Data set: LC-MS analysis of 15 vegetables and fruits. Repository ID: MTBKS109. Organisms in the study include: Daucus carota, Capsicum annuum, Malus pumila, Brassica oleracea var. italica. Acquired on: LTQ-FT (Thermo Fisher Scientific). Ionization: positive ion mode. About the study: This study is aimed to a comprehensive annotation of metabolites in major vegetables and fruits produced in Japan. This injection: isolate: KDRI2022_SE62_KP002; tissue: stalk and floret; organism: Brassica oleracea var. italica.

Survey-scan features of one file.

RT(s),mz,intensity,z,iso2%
4669,747.090,7.0e4,-,-
4669,613.823,6.8e4,-,-
4669,690.555,5.5e4,-,-
4669,518.202,5.1e4,-,-
4669,967.410,4.7e4,-,-
4669,1054.623,4.7e4,2,-
4669,959.675,4.5e4,-,-
4669,518.148,4.0e4,-,-
4669,803.442,3.9e4,-,-
4669,839.160,3.9e4,-,-
4669,441.958,3.8e4,-,-
4669,517.992,1.6e4,-,-
4669,518.704,1.4e4,-,-
4673,556.280,1.3e5,1,-
4673,286.625,4.2e4,-,-
4673,518.576,3.1e4,-,-
4673,518.071,2.6e4,-,-
4673,492.269,2.1e4,-,-
4676,1104.864,1.9e4,-,-
4700,381.245,1.1e4,-,-
4700,355.230,1.1e4,-,-
4705,658.328,1.5e4,-,-
4709,744.397,2.4e4,-,-
4709,971.613,1.8e4,-,-
4709,516.248,1.5e4,-,-
4709,846.063,1.3e4,-,-
4709,257.189,9.9e3,-,-
4713,982.541,1.5e4,-,-
4713,279.137,1.4e4,-,-
4713,433.234,1.2e4,-,-
4713,357.246,1.2e4,-,-
4713,438.238,1.1e4,-,-
4713,611.603,1.0e4,-,-
4716,506.324,6.0e4,1,-
4716,995.611,5.1e4,1,-
4716,497.267,2.1e4,-,-
4716,964.822,2.1e4,-,-
4716,505.252,2.0e4,-,-
4716,500.274,1.7e4,-,-
4716,275.200,1.5e4,-,-
4716,841.126,1.1e4,-,-
4716,676.597,8.5e3,-,-
4720,672.787,7.2e3,-,-
4725,599.410,5.2e4,1,-
4725,962.573,4.9e4,-,-
4725,751.767,1.0e4,-,-
4736,381.243,9.9e3,-,-
4736,357.243,7.3e3,-,-
4740,511.284,1.6e4,-,-
4740,527.259,1.5e4,-,-
4740,670.715,7.9e3,-,-
4743,397.218,8.7e3,-,-
4749,433.234,1.1e4,-,-
4749,390.303,9.1e3,-,-
4754,391.285,1.5e4,-,-
4758,677.371,2.7e4,-,-
4758,637.380,2.6e4,1,-
4758,331.284,2.4e4,-,-
4758,449.262,1.0e4,-,-
4758,271.188,9.2e3,-,-
4761,672.416,5.7e4,1,-
4761,655.388,5.5e4,1,-
4761,313.273,2.8e4,-,-
4761,297.242,1.4e4,-,-
4761,493.337,1.0e4,-,-
4761,959.674,9.5e3,-,-
4761,851.338,9.4e3,-,-
4761,475.325,9.1e3,-,-
4761,346.259,7.6e3,-,-
4765,523.246,7.3e3,-,-
4767,523.241,9.2e3,-,-
4770,964.819,1.4e4,-,-
4770,849.396,9.7e3,-,-
4773,467.276,1.0e5,1,6
4773,324.207,2.5e4,-,-
4773,969.569,2.0e4,1,-
4773,616.344,2.0e4,-,-
4776,342.337,1.5e4,-,-
4776,502.312,1.5e4,-,-
4776,449.266,1.1e4,-,-
4776,580.237,1.0e4,-,-
4782,450.268,9.5e3,-,-
4786,358.368,3.4e4,-,-
4790,657.330,2.9e4,-,-
4793,287.123,3.3e4,-,-
4793,478.484,1.1e4,-,-
4793,477.968,1.0e4,-,-
4793,478.528,9.9e3,-,-
4793,478.076,9.5e3,-,-
4793,293.212,8.9e3,-,-
4793,313.237,7.4e3,-,-
4797,971.610,8.0e4,1,-
4797,460.282,6.3e4,1,-
4797,505.253,5.7e4,2,-
4797,497.267,5.0e4,2,-
4797,1432.868,3.8e4,1,-
4797,674.481,3.3e4,-,-
4797,671.963,3.0e4,-,-
4797,747.088,2.9e4,-,-
4797,964.821,2.7e4,-,-
4797,690.557,2.5e4,-,-
4797,500.273,2.0e4,-,-
4797,610.563,1.8e4,-,-
4797,504.751,1.7e4,-,-
4797,516.250,1.6e4,-,-
4797,967.421,1.6e4,-,-
4797,993.533,1.5e4,-,-
4797,675.324,1.1e4,-,-
4800,478.186,3.2e4,-,-
4800,843.093,3.0e4,-,-
4800,743.894,2.9e4,-,-
4800,279.136,2.7e4,-,-
4800,736.410,2.4e4,-,-
4800,967.428,1.7e4,-,-
4800,676.591,1.6e4,-,-
4800,478.120,1.4e4,-,-
4800,478.550,1.1e4,-,-
4800,478.594,9.2e3,-,-
4805,613.690,1.2e4,-,-
4805,380.997,1.1e4,-,-
4808,343.266,5.3e4,1,-
4808,314.341,2.3e4,-,-
4811,325.255,1.3e4,-,-
4811,332.280,1.0e4,-,-
4811,476.284,7.1e3,-,-
4819,520.267,1.3e5,1,-
4823,374.363,6.0e4,1,-
4823,634.420,1.5e4,-,-
4823,397.217,9.8e3,-,-
4823,329.288,9.0e3,-,-
4823,512.268,7.6e3,-,-
4837,690.535,1.3e4,-,-
4837,476.275,7.3e3,-,-
4844,670.709,1.1e4,-,-
4844,354.319,7.5e3,-,-
4848,852.360,7.5e3,-,-
4851,585.373,1.7e4,-,-
4851,285.124,1.4e4,-,-
4851,534.291,1.3e4,-,-
4851,646.416,1.1e4,-,-
4851,618.383,1.1e4,-,-
4851,772.424,1.0e4,-,-
4851,568.233,8.8e3,-,-
4854,537.304,1.3e5,1,-
4854,482.324,9.4e4,1,-
4854,1051.617,7.7e4,-,-
4854,335.258,4.0e4,1,-
4854,261.221,3.9e4,-,-
4854,1046.667,3.8e4,-,-
4854,546.361,2.8e4,1,-
4854,1053.633,2.0e4,-,-
4854,964.820,1.7e4,-,-
4854,630.429,1.5e4,-,-
4854,851.346,1.2e4,-,-
4854,967.407,1.2e4,-,-
4854,569.241,1.0e4,-,-
4854,594.417,9.0e3,-,-
4854,279.232,8.1e3,-,-
4854,613.687,7.9e3,-,-
4857,604.367,2.3e4,1,-
4857,612.425,1.1e4,-,-
4857,349.238,9.5e3,-,-
4857,949.558,9.0e3,-,-
4864,359.261,2.5e4,-,-
4864,841.120,8.7e3,-,-
4872,672.417,7.4e4,1,-
4872,655.388,3.6e4,-,-
4872,677.371,3.3e4,-,-
4872,331.284,2.2e4,-,-
4876,456.684,2.7e4,2,-
4876,376.288,1.8e4,-,-
4880,690.551,1.3e4,-,-
4880,438.241,1.0e4,-,-
4880,271.187,7.7e3,-,-
4880,615.368,7.0e3,-,-
4890,381.244,1.2e4,-,-
4894,656.391,1.4e4,-,-
4894,642.359,1.1e4,-,-
4894,658.338,8.7e3,-,-
4898,492.309,1.6e4,-,-
4898,357.245,8.8e3,-,-
4902,466.293,6.1e4,1,-
4902,871.374,3.2e4,-,-
4902,367.248,1.1e4,-,-
4902,512.272,1.0e4,-,-
4906,967.429,1.0e4,-,-
4911,199.133,1.4e4,-,-
4920,537.304,5.9e4,1,-
4920,553.277,5.6e4,1,-
4920,1072.609,2.8e4,-,-
4920,748.641,2.3e4,-,-
4920,293.211,1.4e4,-,-
4920,520.139,9.4e3,-,-
4924,497.310,6.1e4,1,-
4924,1056.637,5.5e4,1,-
4924,261.221,4.0e4,-,-
4924,674.482,3.3e4,-,-
4924,690.552,2.6e4,-,-
4924,547.297,2.4e4,-,-
4924,287.633,2.2e4,-,-
